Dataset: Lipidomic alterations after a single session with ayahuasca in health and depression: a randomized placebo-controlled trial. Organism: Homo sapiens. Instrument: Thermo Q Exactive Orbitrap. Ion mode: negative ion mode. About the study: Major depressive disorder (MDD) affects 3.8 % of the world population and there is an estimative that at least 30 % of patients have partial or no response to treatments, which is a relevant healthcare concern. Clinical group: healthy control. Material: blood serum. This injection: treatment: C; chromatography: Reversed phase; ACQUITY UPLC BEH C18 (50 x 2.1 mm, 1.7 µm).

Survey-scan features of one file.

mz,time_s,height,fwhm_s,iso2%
186.1136,212,8.0e4,74,-
235.9208,212,6.7e4,11,-
427.0020,212,6.7e4,17,-
271.9255,212,6.4e4,11,-
378.9851,212,1.6e5,24,-
146.9598,212,1.1e5,8,-
172.1061,212,7.0e4,69,-
213.1136,212,6.8e4,15,-
141.0113,213,2.5e5,16,-
264.9462,213,1.9e5,44,-
201.0156,213,1.2e5,7,-
201.0768,213,1.2e5,14,-
468.8367,213,1.2e5,14,-
153.0921,213,7.3e4,7,-
316.9125,213,7.3e4,17,-
523.0207,213,7.3e4,13,-
373.8976,214,3.2e5,118,-
268.9015,214,2.9e5,166,-
393.9042,214,2.0e5,143,-
543.2841,214,8.7e4,58,-
494.8993,214,7.2e4,17,-
301.0774,214,6.8e4,5,-
300.0808,214,9.6e4,27,-
376.9437,214,6.9e4,11,-
471.8829,214,6.4e4,24,-
258.9162,214,6.3e4,15,-
139.0766,215,5.9e4,7,-
366.8859,216,3.0e5,162,-
175.0975,216,9.8e4,62,-
157.9942,216,9.0e4,19,-
217.1082,216,7.0e4,24,-
221.8002,216,6.4e4,22,-
330.9017,216,6.0e4,4,-
131.0614,217,6.7e4,12,-
278.0007,218,2.9e5,185,-
169.1235,218,6.5e4,7,-
213.0769,218,6.3e4,5,-
452.8591,218,6.1e4,8,-
426.8529,218,5.9e4,8,-
305.2485,219,9.1e4,6,-
229.0447,219,7.9e4,142,-
227.0924,219,5.9e4,4,-
193.0870,219,5.9e4,10,-
171.0664,220,7.2e4,13,-
286.9510,220,6.9e4,16,-
352.8569,220,6.2e4,6,-
231.0873,220,6.2e4,7,-
134.8651,220,1.6e5,69,-
290.9060,220,1.1e5,40,-
418.9130,220,9.6e4,13,-
257.1397,220,7.5e4,34,-
415.2338,220,6.7e4,21,-
257.1030,220,6.1e4,15,-
431.2288,220,5.9e4,9,-
285.2073,221,6.7e4,10,-
161.0455,221,6.2e4,10,-
245.1031,221,6.1e4,4,-
141.0079,221,6.0e4,9,-
351.2207,222,6.9e4,21,-
337.2364,222,6.9e4,13,-
230.9345,222,6.2e4,6,-
442.9054,222,6.0e4,5,-
470.8850,223,9.5e4,84,-
217.0856,223,8.9e4,5,-
259.1553,223,6.2e4,4,-
343.1758,223,6.1e4,9,-
141.0113,223,2.6e5,16,-
165.0408,223,7.5e4,16,-
127.0765,223,6.0e4,48,-
348.8756,224,2.0e5,85,-
146.9598,224,1.2e5,18,-
519.2792,224,9.2e4,18,-
172.9501,224,7.7e4,15,-
256.9194,225,1.5e5,86,-
125.9000,225,1.1e5,22,-
165.0192,225,7.3e4,14,-
357.1920,225,6.2e4,25,-
127.9965,226,7.3e4,43,-
314.8734,226,7.1e4,6,-
303.1451,226,6.4e4,6,-
239.0946,226,6.2e4,6,-
442.8665,226,1.6e5,91,-
256.9580,226,7.8e4,22,-
361.2597,227,3.4e5,7,-
183.0047,227,9.7e4,9,-
358.9513,227,8.7e4,61,-
332.8838,227,7.9e4,26,-
194.9399,227,7.6e4,24,-
274.8796,228,8.5e4,15,-
217.0171,228,1.2e5,9,-
216.9858,228,8.2e4,7,-
401.2179,228,7.6e4,19,-
179.0713,228,7.1e4,15,-
153.0387,228,6.2e4,15,-
225.1133,228,6.0e4,5,-
308.9928,228,5.8e4,10,-
215.1652,229,6.5e4,32,-
431.2285,229,6.1e4,9,-
451.8752,230,1.3e5,67,-
156.9515,230,7.1e4,35,-
213.1135,230,7.0e4,31,-
155.0083,230,6.8e4,10,-
330.9018,230,6.5e4,15,-
567.2251,230,6.1e4,4,-
111.0200,231,8.6e4,17,-
142.9098,231,6.6e4,12,-
385.9705,231,1.8e5,51,-
217.0888,231,1.4e5,18,-
381.0324,231,8.0e4,16,-
245.1031,231,6.0e4,11,-
116.0798,232,8.4e4,21,-
223.0279,232,6.1e4,10,-
123.0564,232,6.0e4,5,-
240.9454,232,5.9e4,15,-
141.0115,233,2.3e5,11,-
172.9501,233,7.2e4,20,-
387.2027,233,6.3e4,6,-
227.0923,233,6.2e4,8,-
289.9086,234,1.6e5,54,-
444.8637,234,9.6e4,66,-
376.8914,234,9.5e4,62,-
161.0455,234,7.9e4,18,-
534.8203,234,6.7e4,10,-
216.9153,234,8.6e4,9,-
494.8280,234,8.3e4,45,-
167.0713,234,8.1e4,22,-
221.8003,235,6.9e4,7,-
149.0094,235,6.2e4,13,-
295.9202,236,2.2e5,125,-
413.2211,236,1.1e5,10,-
406.9360,236,9.5e4,118,-
219.9991,236,8.5e4,32,-
314.8732,236,7.7e4,26,-
214.1896,236,5.8e4,10,-
337.2360,237,2.9e5,7,-
280.9740,237,2.3e5,170,-
275.0264,237,8.1e4,44,-
351.2208,237,2.6e5,8,-
572.8050,237,1.0e5,39,-
435.8610,237,9.8e4,42,-
114.9363,237,7.4e4,19,-
493.3389,237,6.9e4,10,-
136.9360,237,6.1e4,12,-
286.9509,238,7.1e4,35,-
125.9001,239,1.3e5,13,-
146.9598,239,1.2e5,16,-
216.9858,239,6.2e4,7,-
127.8973,239,5.8e4,35,-
141.0628,240,1.0e5,4,-
123.0564,240,8.3e4,31,-
376.9438,240,8.2e4,24,-
431.8349,240,6.0e4,15,-
140.9720,240,1.1e5,7,-
254.9067,240,7.4e4,32,-
157.9941,240,7.2e4,48,-
127.0765,240,7.1e4,12,-
188.9719,240,6.0e4,18,-
187.1340,241,8.3e4,42,-
283.1915,242,7.0e4,16,-
452.8734,242,6.8e4,30,-
468.8369,242,6.1e4,6,-
410.1622,242,7.1e4,21,-
367.8858,242,6.1e4,24,-
142.9097,242,5.9e4,12,-
229.1443,243,7.1e4,24,-
141.0114,244,2.5e5,15,-
387.2024,244,8.0e4,7,-
189.0073,244,7.7e4,21,-
217.0172,245,1.2e5,46,-
217.0883,245,1.3e5,13,-
375.1660,245,7.3e4,41,-
235.9209,245,6.9e4,33,-
436.8584,245,6.3e4,16,-
141.0611,246,1.3e5,18,-
125.0431,246,8.9e4,14,-
136.0166,246,7.1e4,38,-
517.0035,246,5.9e4,4,-
230.9346,247,6.1e4,42,-
132.8679,248,2.6e5,93,-
169.0170,248,6.7e4,32,-
534.8202,248,6.0e4,9,-
197.1183,249,6.2e4,5,-
141.0114,250,2.4e5,8,-
259.1188,250,7.2e4,60,-
257.1031,250,7.0e4,45,-
157.0356,250,6.5e4,15,-
567.2246,251,6.2e4,5,-
127.0764,251,6.9e4,13,-
470.8853,251,6.8e4,16,-
274.9621,252,7.8e4,115,-
259.1552,253,7.0e4,10,-
376.9438,253,6.7e4,12,-
129.0194,254,8.5e4,53,-
468.8365,254,7.1e4,6,-
290.1693,254,6.2e4,5,-
173.0454,254,6.0e4,22,-
147.0132,254,6.0e4,7,-
146.9609,255,1.0e5,11,-
327.1807,255,9.4e4,179,-
141.0262,255,7.6e4,34,-
320.9972,255,6.2e4,7,-
140.9722,256,1.3e5,41,-
216.9187,256,1.2e5,10,-
171.0663,256,8.8e4,29,-
229.1079,256,6.0e4,35,-
141.0112,256,3.0e5,27,-
146.9598,256,1.4e5,69,-
217.0205,256,9.0e4,13,-
361.1868,256,7.1e4,58,-
457.9984,256,7.0e4,9,-
172.9501,256,6.8e4,7,-
345.1554,256,6.6e4,29,-
154.9952,256,6.5e4,10,-
253.1445,256,6.3e4,35,-
125.9001,257,1.0e5,37,-
217.1081,257,6.8e4,27,-
222.9764,259,6.1e4,9,-
249.1497,260,8.5e4,148,-
240.9454,260,7.1e4,34,-
141.0121,261,2.2e5,7,-
282.9712,261,1.2e5,48,-
471.2817,261,6.2e4,8,-
298.1564,261,6.2e4,20,-
377.0038,261,5.9e4,12,-
149.0094,262,6.2e4,22,-
363.2517,262,2.8e5,7,-
307.9931,262,2.4e5,119,-
439.2374,262,9.0e4,6,-
654.8076,262,6.6e4,18,-
305.1604,262,5.9e4,11,-
377.2365,263,3.3e5,6,-
154.0146,263,7.0e4,67,-
314.8734,263,6.6e4,7,-
221.8003,263,6.1e4,24,-
389.1818,263,6.0e4,32,-
172.9501,263,5.8e4,11,-
131.0614,264,8.1e4,55,-
165.0408,264,7.4e4,41,-
428.9151,264,6.6e4,20,-
235.9207,264,6.2e4,7,-
341.2696,264,5.9e4,8,-
332.8838,265,8.9e4,41,-
301.1655,265,7.9e4,9,-
452.2782,265,7.9e4,6,-
381.3374,265,6.7e4,20,-
331.1764,265,6.7e4,15,-
381.0323,265,5.9e4,17,-
327.2542,265,5.8e4,13,-
431.2285,265,8.2e4,23,-
161.0455,265,6.4e4,44,-
544.2870,265,6.4e4,6,-
140.9736,266,1.1e5,7,-
389.0769,267,6.6e4,6,-
329.1607,267,9.7e4,79,-
219.9991,267,6.9e4,12,-
225.1496,267,6.7e4,10,-
169.0171,267,6.1e4,11,-
147.0135,268,6.0e4,17,-
300.0808,269,9.0e4,13,-
216.9156,269,7.5e4,10,-
303.1450,269,6.7e4,15,-
258.9164,269,6.6e4,13,-
254.9067,269,6.5e4,19,-
192.1394,269,5.9e4,25,-
156.9515,269,5.9e4,28,-
122.0329,270,1.0e5,238,-
251.1482,271,7.1e4,35,-
127.9966,271,6.8e4,14,-
223.7984,271,6.6e4,11,-
413.2195,271,6.4e4,10,-
445.2437,271,5.8e4,7,-
183.0047,272,6.3e4,24,-
141.0628,273,1.1e5,10,-
155.1078,273,7.9e4,69,-
116.0798,273,7.2e4,26,-
140.9735,273,1.1e5,7,-
129.0194,273,8.2e4,12,-
291.0075,273,7.0e4,4,-
319.0338,273,7.0e4,24,-
333.1555,273,6.9e4,10,-
396.1462,273,6.4e4,15,-
448.8465,273,6.0e4,15,-
299.1499,274,8.5e4,97,-
246.9942,275,9.6e4,80,-
534.8203,275,6.2e4,11,-
418.9677,276,6.0e4,24,-
298.2468,276,5.9e4,20,-
146.9708,276,1.1e5,103,-
255.1238,277,7.0e4,26,-
141.0259,277,6.3e4,11,-
216.9852,278,7.9e4,14,-
654.8083,278,6.5e4,10,-
145.0983,278,5.9e4,7,-
478.2942,279,6.5e4,4,-
320.9971,279,5.9e4,4,-
231.9434,279,6.2e4,17,-
313.2385,279,5.9e4,4,-
142.9098,280,7.8e4,27,-
415.2337,280,7.1e4,67,-
157.0356,280,6.9e4,10,-
225.1133,280,6.8e4,15,-
343.1760,280,6.0e4,27,-
358.9510,281,6.1e4,18,-
387.2025,281,6.1e4,37,-
217.0858,282,1.1e5,15,-
378.9849,282,7.0e4,9,-
194.9400,282,5.8e4,8,-
490.2502,283,7.0e4,13,-
371.1706,283,6.4e4,29,-
406.9362,284,6.9e4,25,-
306.0266,285,8.3e4,24,-
113.0609,285,8.2e4,37,-
301.1293,285,7.6e4,4,-
283.1914,285,7.2e4,10,-
403.1971,285,6.4e4,36,-
381.0329,285,6.1e4,9,-
556.8571,285,6.1e4,6,-
259.1553,285,5.9e4,34,-
141.0076,286,6.2e4,16,-
193.0870,286,5.9e4,8,-
240.9455,287,7.1e4,7,-
222.9764,287,6.9e4,10,-
567.2247,287,6.8e4,21,-
294.1793,287,6.4e4,10,-
256.9582,287,6.3e4,21,-
307.2643,287,1.0e5,4,-
129.0194,287,8.3e4,21,-
389.0766,287,8.2e4,41,-
301.1656,287,6.3e4,13,-
216.9887,288,1.1e5,18,-
217.0890,289,1.2e5,28,-
465.2731,289,7.9e4,4,-
215.1651,289,6.7e4,15,-
345.1554,289,6.6e4,27,-
140.9731,290,1.3e5,4,-
301.0778,290,7.0e4,41,-
147.9702,291,6.8e4,15,-
255.1236,291,6.7e4,5,-
123.0564,291,6.1e4,21,-
375.2024,292,6.9e4,34,-
431.2286,292,6.7e4,23,-
389.1816,292,6.3e4,5,-
378.9850,292,5.9e4,3,-
141.0612,293,1.3e5,77,-
127.0765,293,6.5e4,22,-
457.9980,293,6.4e4,36,-
157.0356,293,6.1e4,8,-
116.0798,294,6.5e4,19,-
146.9720,295,1.4e5,264,-
270.2523,295,9.0e4,89,-
253.1446,295,8.2e4,9,-
139.0766,295,6.1e4,9,-
136.9361,295,5.9e4,8,-
291.0077,296,7.3e4,22,-
376.8915,296,6.4e4,13,-
289.1296,296,6.3e4,7,-
472.9168,296,7.0e4,6,-
259.1188,296,6.9e4,19,-
113.0245,296,6.2e4,41,-
251.1482,297,7.9e4,31,-
327.2541,297,6.5e4,27,-
173.0454,297,5.9e4,12,-
216.9885,298,1.1e5,10,-
453.2890,298,6.2e4,7,-
141.0267,298,6.0e4,7,-
285.2073,299,8.3e4,75,-
300.2626,299,7.7e4,74,-
161.0455,299,7.1e4,20,-
225.1133,299,6.8e4,7,-
189.0073,299,6.5e4,12,-
153.0921,299,5.9e4,35,-
175.0975,299,8.2e4,37,-
283.1916,299,7.5e4,61,-
229.1079,299,6.6e4,25,-
319.0336,299,5.8e4,13,-
369.3012,300,7.1e4,5,-
188.9719,300,6.9e4,17,-
169.0170,300,6.6e4,21,-
154.0146,300,6.0e4,13,-
197.9631,301,1.9e5,61,-
183.0047,301,7.2e4,90,-
172.1061,301,6.4e4,4,-
183.0330,301,6.3e4,15,-
298.2469,301,6.3e4,18,-
226.1450,301,6.0e4,7,-
182.9887,301,5.9e4,10,-
141.0112,302,2.7e5,42,-
361.1870,302,8.5e4,33,-
234.9286,302,6.1e4,35,-
550.8400,302,6.0e4,4,-
157.0505,303,1.0e5,88,-
496.3134,303,9.6e4,24,-
176.9810,303,9.2e4,160,-
229.1443,303,9.0e4,50,-
301.1293,304,8.4e4,28,-
469.3101,304,6.0e4,16,-
332.8838,304,7.5e4,18,-
123.0565,304,6.9e4,24,-
512.8380,304,5.9e4,21,-
230.0281,305,7.8e4,69,-
